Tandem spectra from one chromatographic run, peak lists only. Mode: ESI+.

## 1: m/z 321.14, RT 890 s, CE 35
130.04: 79
193.06: 4
247.62: 6
256.66: 100
257.58: 10
276.40: 5
280.68: 5
289.73: 25
312.44: 53
313.45: 13

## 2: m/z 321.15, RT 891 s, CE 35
129.97: 61
131.05: 4
193.14: 4
238.83: 6
247.84: 5
256.73: 100
257.69: 7
289.65: 26
312.51: 49
313.26: 19

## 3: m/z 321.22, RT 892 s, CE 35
130.06: 72
238.72: 8
247.77: 9
256.71: 100
257.73: 10
280.54: 9
289.57: 14
290.20: 6
312.53: 42
313.33: 12

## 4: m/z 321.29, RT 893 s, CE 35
129.97: 72
238.57: 4
247.51: 8
256.68: 100
257.67: 10
276.69: 5
280.54: 6
289.74: 19
312.52: 61
313.31: 17

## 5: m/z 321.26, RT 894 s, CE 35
130.02: 72
191.08: 6
193.10: 8
247.94: 7
256.69: 100
257.82: 10
280.85: 9
289.59: 21
312.45: 49
313.42: 15

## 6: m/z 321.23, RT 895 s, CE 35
130.00: 94
238.51: 7
247.49: 8
256.55: 100
257.28: 32
276.45: 7
280.54: 8
289.74: 26
312.05: 27
312.78: 70

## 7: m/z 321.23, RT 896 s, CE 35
129.96: 65
238.76: 7
247.69: 9
256.70: 100
257.69: 9
280.66: 5
289.67: 18
290.53: 5
312.54: 50
313.27: 17

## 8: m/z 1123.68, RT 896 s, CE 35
994.61: 7
1065.63: 100
1066.68: 61
1067.78: 19
1105.67: 26
1106.69: 15
1107.57: 5

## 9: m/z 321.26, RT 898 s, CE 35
130.08: 69
193.03: 6
238.66: 6
247.44: 5
256.66: 100
257.64: 7
289.58: 17
290.32: 6
312.62: 49
313.83: 5

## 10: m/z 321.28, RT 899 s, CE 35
130.04: 71
193.10: 7
256.68: 100
257.59: 10
258.19: 6
276.41: 9
280.66: 8
289.58: 26
312.51: 47
313.35: 9

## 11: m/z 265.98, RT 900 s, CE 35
184.12: 6
219.03: 5
228.99: 4
249.00: 100

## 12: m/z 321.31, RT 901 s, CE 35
130.10: 86
130.95: 6
193.11: 7
247.69: 11
256.59: 100
257.35: 33
276.28: 6
289.72: 28
312.45: 55
313.42: 8

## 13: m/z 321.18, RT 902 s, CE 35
130.02: 72
193.16: 6
247.64: 9
256.68: 100
257.72: 6
280.75: 11
289.71: 30
303.17: 5
312.50: 52
313.44: 14

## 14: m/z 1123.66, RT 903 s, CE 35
994.58: 7
995.62: 4
1037.62: 4
1065.57: 100
1066.61: 62
1067.62: 20
1105.60: 22
1106.65: 14
1107.73: 5

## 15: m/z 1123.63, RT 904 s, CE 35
994.53: 8
995.52: 4
1038.70: 4
1065.63: 100
1066.58: 59
1067.71: 22
1105.58: 22
1106.59: 15
1107.59: 5

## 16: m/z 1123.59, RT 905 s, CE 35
994.57: 8
995.60: 5
1065.65: 100
1066.65: 59
1067.64: 17
1105.64: 23
1106.66: 16

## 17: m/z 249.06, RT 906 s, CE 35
101.10: 4
114.92: 31
117.09: 12
173.01: 100
175.15: 6

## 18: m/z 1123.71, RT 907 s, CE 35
994.63: 8
995.61: 5
1037.63: 4
1065.66: 100
1066.67: 65
1067.72: 19
1095.85: 4
1105.67: 23
1106.67: 15
1107.64: 5

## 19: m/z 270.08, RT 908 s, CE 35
137.12: 8
252.95: 100

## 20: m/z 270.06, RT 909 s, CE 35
137.15: 8
252.94: 100

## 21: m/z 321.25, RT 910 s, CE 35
129.97: 96
193.09: 6
238.48: 7
256.55: 100
257.32: 33
275.06: 9
289.63: 30
303.32: 10
312.61: 75
313.80: 9

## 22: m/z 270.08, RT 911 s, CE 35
137.09: 8
252.91: 100

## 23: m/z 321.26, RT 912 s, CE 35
130.12: 73
193.14: 7
238.67: 8
247.71: 11
256.70: 100
257.68: 9
275.12: 10
289.68: 21
312.50: 53
313.31: 20

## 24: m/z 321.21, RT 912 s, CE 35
130.13: 67
238.74: 5
247.82: 12
256.74: 100
257.69: 10
280.50: 6
289.71: 21
312.15: 14
312.81: 42
313.67: 8

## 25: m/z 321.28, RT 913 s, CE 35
130.11: 95
247.72: 11
256.60: 100
257.43: 37
276.58: 10
280.60: 10
289.75: 28
290.70: 4
312.50: 69
313.25: 14

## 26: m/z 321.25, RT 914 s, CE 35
130.03: 76
247.60: 6
256.69: 100
257.64: 13
276.62: 5
280.65: 5
289.71: 23
312.57: 48
313.18: 11
313.81: 5

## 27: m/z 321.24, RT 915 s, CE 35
130.09: 82
131.04: 7
193.07: 9
256.66: 100
276.44: 5
289.69: 27
290.71: 8
303.37: 5
312.53: 55
313.40: 11

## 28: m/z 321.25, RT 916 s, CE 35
130.02: 88
238.62: 12
247.97: 9
256.56: 100
257.17: 23
257.95: 12
276.66: 7
289.71: 29
312.17: 17
312.78: 70

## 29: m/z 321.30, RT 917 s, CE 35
130.00: 65
131.07: 5
193.18: 7
238.51: 5
247.63: 8
256.69: 100
257.63: 10
289.77: 26
312.44: 44
313.29: 17

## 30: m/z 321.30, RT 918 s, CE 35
130.04: 70
238.73: 7
247.64: 7
256.71: 100
257.64: 12
280.61: 6
289.59: 20
290.30: 6
312.47: 49
313.31: 14

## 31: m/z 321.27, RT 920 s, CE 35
130.03: 76
193.14: 5
238.55: 5
247.77: 9
256.70: 100
257.55: 11
280.76: 5
289.71: 24
312.49: 45
313.31: 15

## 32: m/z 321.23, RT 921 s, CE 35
130.01: 83
247.73: 8
256.61: 100
257.27: 30
280.65: 8
289.57: 20
290.28: 6
312.14: 11
312.78: 50
313.72: 10

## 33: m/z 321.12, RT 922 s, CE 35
130.09: 66
193.13: 8
238.76: 6
256.67: 100
257.63: 13
289.69: 23
290.65: 6
312.11: 14
312.72: 52
313.68: 7

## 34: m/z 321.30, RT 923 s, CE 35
129.98: 67
193.07: 7
238.63: 5
247.58: 10
256.68: 100
257.72: 11
289.79: 31
312.62: 49

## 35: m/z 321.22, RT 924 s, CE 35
130.10: 88
131.10: 8
193.18: 12
256.69: 100
257.78: 11
280.65: 11
289.59: 26
290.55: 7
312.51: 72
313.34: 15

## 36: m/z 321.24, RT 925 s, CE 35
130.04: 84
131.09: 7
193.09: 10
247.74: 10
256.57: 100
257.31: 34
276.34: 6
289.68: 27
312.49: 61
313.43: 16

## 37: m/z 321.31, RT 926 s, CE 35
130.05: 63
193.08: 9
238.65: 6
247.78: 8
256.67: 100
257.73: 9
289.60: 13
290.44: 8
312.45: 36
313.33: 15

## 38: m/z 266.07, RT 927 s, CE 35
150.08: 7
249.00: 100

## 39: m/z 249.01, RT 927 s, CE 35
101.07: 6
115.03: 33
116.98: 13
173.03: 100
175.04: 6

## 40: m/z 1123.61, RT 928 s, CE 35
994.58: 8
995.53: 4
1065.63: 100
1066.64: 57
1067.72: 20
1095.65: 4
1105.65: 22
1106.63: 14
1107.62: 6

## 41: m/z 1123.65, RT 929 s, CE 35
994.55: 6
995.64: 6
1065.64: 100
1066.59: 65
1067.60: 22
1105.63: 21
1106.67: 16
1107.69: 5

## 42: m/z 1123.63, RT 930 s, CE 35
994.58: 8
995.57: 5
1037.68: 5
1065.63: 100
1066.57: 61
1067.61: 23
1105.61: 23
1106.64: 16
1107.69: 5

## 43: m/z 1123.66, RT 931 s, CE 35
994.48: 7
995.54: 4
1065.58: 100
1066.62: 68
1067.72: 17
1095.69: 5
1105.65: 27
1106.66: 15
1107.58: 6

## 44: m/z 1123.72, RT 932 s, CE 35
994.56: 6
995.54: 4
1065.60: 100
1066.66: 60
1067.71: 20
1095.62: 4
1105.67: 24
1106.70: 16
1107.71: 6

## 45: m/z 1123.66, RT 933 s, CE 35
994.65: 7
1037.67: 5
1065.66: 100
1066.63: 62
1067.60: 16
1105.67: 24
1106.67: 15
1107.63: 5

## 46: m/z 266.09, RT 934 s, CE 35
248.99: 100

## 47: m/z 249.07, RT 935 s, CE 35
101.03: 6
114.94: 32
117.04: 11
173.01: 100
174.05: 5
175.04: 6
191.16: 8
231.00: 6

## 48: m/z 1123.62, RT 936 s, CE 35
994.63: 8
995.62: 4
1037.70: 5
1065.62: 100
1066.65: 54
1067.70: 20
1105.63: 24
1106.68: 14
1107.77: 5

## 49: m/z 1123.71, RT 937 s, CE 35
994.60: 7
995.57: 5
1065.59: 100
1066.63: 67
1067.69: 23
1095.63: 4
1105.66: 27
1106.63: 16
1107.71: 6

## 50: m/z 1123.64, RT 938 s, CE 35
994.65: 7
995.66: 5
1065.61: 100
1066.61: 69
1067.61: 19
1105.63: 25
1106.63: 16
1107.71: 5

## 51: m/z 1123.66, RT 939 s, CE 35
994.64: 8
995.64: 4
1065.68: 100
1066.65: 68
1067.79: 19
1095.63: 4
1105.67: 26
1106.67: 16
1107.65: 6

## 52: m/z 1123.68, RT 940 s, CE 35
994.58: 6
995.68: 6
1065.64: 100
1066.66: 62
1067.68: 17
1105.67: 22
1106.69: 15
1107.74: 5

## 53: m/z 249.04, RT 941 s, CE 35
100.97: 5
114.98: 32
117.03: 12
172.98: 100
175.05: 8
191.03: 6
230.86: 5

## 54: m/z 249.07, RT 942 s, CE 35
100.94: 6
114.91: 35
116.95: 11
173.04: 100
174.07: 6
175.01: 6
191.06: 10
231.10: 4

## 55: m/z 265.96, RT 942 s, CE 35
248.99: 100

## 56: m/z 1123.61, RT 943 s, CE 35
994.49: 6
995.54: 5
1037.65: 4
1065.61: 100
1066.66: 62
1067.64: 20
1105.65: 23
1106.67: 14
1107.75: 6

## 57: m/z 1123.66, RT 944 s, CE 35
994.54: 6
1065.62: 100
1066.64: 63
1067.67: 22
1105.64: 23
1106.67: 17
1107.70: 5

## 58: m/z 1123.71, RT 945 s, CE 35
994.61: 8
995.56: 4
1065.68: 100
1066.67: 56
1067.63: 20
1105.66: 22
1106.72: 18
1107.80: 5

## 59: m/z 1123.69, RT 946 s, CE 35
994.63: 7
995.61: 5
1065.61: 100
1066.59: 59
1067.65: 19
1095.49: 5
1105.58: 23
1106.65: 15
1107.69: 5

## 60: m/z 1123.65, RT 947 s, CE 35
994.53: 8
995.56: 4
1065.56: 100
1066.61: 60
1067.65: 18
1105.61: 24
1106.66: 16
1107.78: 5

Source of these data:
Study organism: Lotus japonicus
Acquired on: LTQ-FT (Thermo Fisher Scientific)
Sample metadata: ecotype: B-129; tissue: flower; organism: Lotus japonicus
Study: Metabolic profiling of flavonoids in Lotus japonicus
